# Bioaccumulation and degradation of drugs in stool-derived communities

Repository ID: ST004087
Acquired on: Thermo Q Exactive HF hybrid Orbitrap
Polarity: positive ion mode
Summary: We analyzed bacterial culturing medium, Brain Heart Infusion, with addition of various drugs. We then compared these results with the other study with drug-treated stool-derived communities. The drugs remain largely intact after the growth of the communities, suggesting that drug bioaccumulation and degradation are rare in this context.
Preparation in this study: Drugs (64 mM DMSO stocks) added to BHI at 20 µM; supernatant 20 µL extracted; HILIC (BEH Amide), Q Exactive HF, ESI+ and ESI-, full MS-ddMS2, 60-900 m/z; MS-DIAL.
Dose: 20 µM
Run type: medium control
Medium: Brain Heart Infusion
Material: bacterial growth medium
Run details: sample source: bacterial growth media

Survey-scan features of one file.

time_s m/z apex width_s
22 125.0711 1.9e6 4
22 589.3970 1.7e6 2
22 313.1435 1.6e6 14
22 680.4803 7.6e5 2
22 708.5115 6.0e5 2
22 663.4535 5.4e5 2
22 654.3317 4.2e5 2
22 160.9646 3.3e5 3
22 169.9773 9.6e5 7
22 201.9911 8.0e5 4
22 403.2325 7.8e5 2
22 400.8454 5.7e5 2
22 391.2843 3.9e5 2
22 448.2904 3.5e5 2
23 477.3650 1.3e6 2
23 182.9776 8.9e5 4
23 183.9850 8.0e5 3
23 207.1242 5.5e5 4
23 325.2010 4.9e5 3
23 374.2539 3.9e5 2
23 660.5776 3.9e5 2
23 274.2012 3.7e5 2
23 569.4060 4.6e6 2
23 87.0445 3.7e6 2
23 205.1436 2.6e6 2
23 351.2354 2.3e6 2
23 222.1700 1.1e6 2
23 226.0121 1.1e6 7
23 378.2124 1.0e6 2
23 288.1808 9.5e5 2
23 358.2013 8.3e5 2
23 230.1751 8.1e5 2
23 605.3920 8.1e5 2
23 367.2305 7.7e5 2
23 362.2175 7.6e5 2
23 346.2227 6.1e5 2
23 302.1963 5.5e5 2
23 304.1755 5.4e5 2
23 420.2593 4.6e5 3
23 346.1863 3.8e5 3
23 179.1543 2.2e6 2
23 213.1387 2.0e6 2
23 177.1122 1.5e6 2
23 338.3418 1.4e6 2
23 163.0754 1.4e6 3
23 318.1913 1.0e6 4
23 322.1860 9.9e5 3
23 220.1697 7.1e5 2
23 188.1282 6.4e5 3
23 336.3111 6.1e5 1
23 255.1592 6.0e5 4
23 380.3372 5.7e5 2
23 244.1545 5.7e5 2
23 228.0074 5.6e5 7
23 179.1067 4.4e5 4
23 123.1169 3.8e5 3
23 220.1333 3.6e5 2
23 290.1962 3.6e5 3
23 360.2385 3.5e5 3
23 418.2436 3.4e5 3
24 559.1653 3.4e6 2
24 600.1921 3.3e6 2
24 239.1278 2.3e6 3
24 359.3157 1.9e6 2
24 130.0500 1.9e6 2
24 248.1479 1.7e6 2
24 454.2621 1.6e6 2
24 500.2672 1.3e6 2
24 217.1071 1.1e6 2
24 165.1388 6.7e5 2
24 199.9754 6.0e5 2
24 393.2199 5.0e5 3
24 598.1968 4.7e5 2
24 557.1695 4.6e5 2
24 192.1383 3.3e5 3
24 531.1340 4.0e6 2
24 572.1607 3.8e6 2
24 172.9564 3.2e6 2
24 331.2844 3.1e6 2
24 426.2304 2.6e6 2
24 224.0117 2.3e6 6
24 234.1322 2.3e6 3
24 472.2360 1.9e6 2
24 369.2459 1.7e6 2
24 250.1648 1.6e6 2
24 135.0917 1.5e6 2
24 147.1129 1.0e6 3
24 381.2978 1.0e6 2
24 174.9534 9.9e5 2
24 178.1226 9.7e5 2
24 151.1231 9.2e5 2
24 376.3423 8.7e5 2
24 175.1190 8.4e5 5
24 313.2737 7.6e5 2
24 213.9831 7.1e5 2
24 290.1863 4.4e5 2
24 131.9299 4.4e5 3
24 570.1656 4.3e5 2
25 355.2844 3.7e6 2
25 345.2637 3.4e6 2
25 373.2949 3.3e6 2
25 222.1853 2.7e6 2
25 401.2403 2.4e6 2
25 348.3110 1.4e6 2
25 274.1650 1.0e6 2
25 380.2281 1.0e6 2
25 64.0163 9.5e5 2
25 150.0914 8.4e5 2
25 246.1699 5.9e5 3
25 341.9237 4.4e5 13
25 149.1173 3.7e6 2
25 311.1854 2.7e6 2
25 73.0653 2.3e6 1
25 119.0857 1.7e6 1
25 229.1336 1.5e6 2
25 334.1860 1.1e6 3
25 164.1070 1.1e6 3
25 392.2280 1.1e6 2
25 260.1494 1.0e6 2
25 320.2066 9.5e5 2
25 306.2173 8.8e5 1
25 91.0546 8.2e5 2
25 408.2230 7.2e5 2
25 376.2329 7.1e5 2
25 240.1230 6.4e5 5
25 272.1492 6.4e5 1
25 228.1957 6.3e5 1
25 364.2329 6.2e5 2
25 262.0745 6.1e5 2
25 348.2016 6.0e5 3
25 332.2067 5.7e5 2
25 271.1540 4.9e5 3
25 276.1443 4.8e5 2
25 436.2544 4.3e5 3
25 299.2328 3.6e5 3
25 138.0914 3.0e6 2
25 151.0754 2.4e6 2
25 97.0651 2.1e6 2
25 576.2442 2.0e6 2
25 184.1332 1.7e6 2
25 170.1175 1.7e6 2
25 195.1493 1.4e6 2
25 115.0755 1.3e6 2
25 218.1176 1.2e6 1
25 133.0649 1.2e6 1
25 146.0600 1.2e6 1
25 169.0859 1.2e6 2
25 251.1853 1.2e6 2
25 267.1704 1.1e6 2
25 183.1016 1.1e6 1
25 262.1648 1.0e6 3
25 242.2842 9.9e5 2
25 194.1176 9.8e5 3
25 450.3788 9.0e5 2
25 95.0859 8.8e5 4
25 141.0910 8.5e5 3
25 101.0600 8.1e5 2
25 99.0444 8.0e5 4
25 243.1492 7.8e5 2
25 236.1281 7.7e5 2
25 174.0913 7.7e5 2
25 227.1276 7.4e5 2
25 242.1386 7.2e5 2
25 148.0757 7.2e5 2
25 248.1395 6.8e5 2
25 113.0599 6.4e5 4
25 194.0813 6.3e5 2
25 292.1752 6.3e5 2
25 117.0912 6.0e5 2
25 148.0605 5.9e5 8
25 229.1433 5.8e5 2
25 153.0910 5.7e5 2
25 215.1276 5.7e5 2
25 343.2230 5.6e5 2
25 195.1380 5.4e5 2
25 172.1332 5.4e5 3
25 206.0811 5.3e5 2
25 320.1704 5.2e5 2
25 186.1489 4.9e5 3
25 181.1224 4.8e5 2
25 107.0858 4.6e5 2
25 179.0814 4.5e5 2
25 142.1227 4.3e5 9
25 246.1126 4.0e5 2
25 308.1968 3.9e5 1
25 222.1124 3.9e5 3
25 220.0967 3.5e5 3
25 276.1806 3.4e5 3
26 193.1700 4.1e6 2
26 88.1125 3.9e6 7
26 181.1335 3.6e6 2
26 227.1754 3.5e6 2
26 213.1597 3.4e6 2
26 111.0205 3.4e6 2
26 135.1016 3.2e6 2
26 210.1125 2.9e6 3
26 116.1436 2.7e6 2
26 181.9883 2.6e6 7
26 326.9202 2.6e6 2
26 207.1856 2.6e6 2
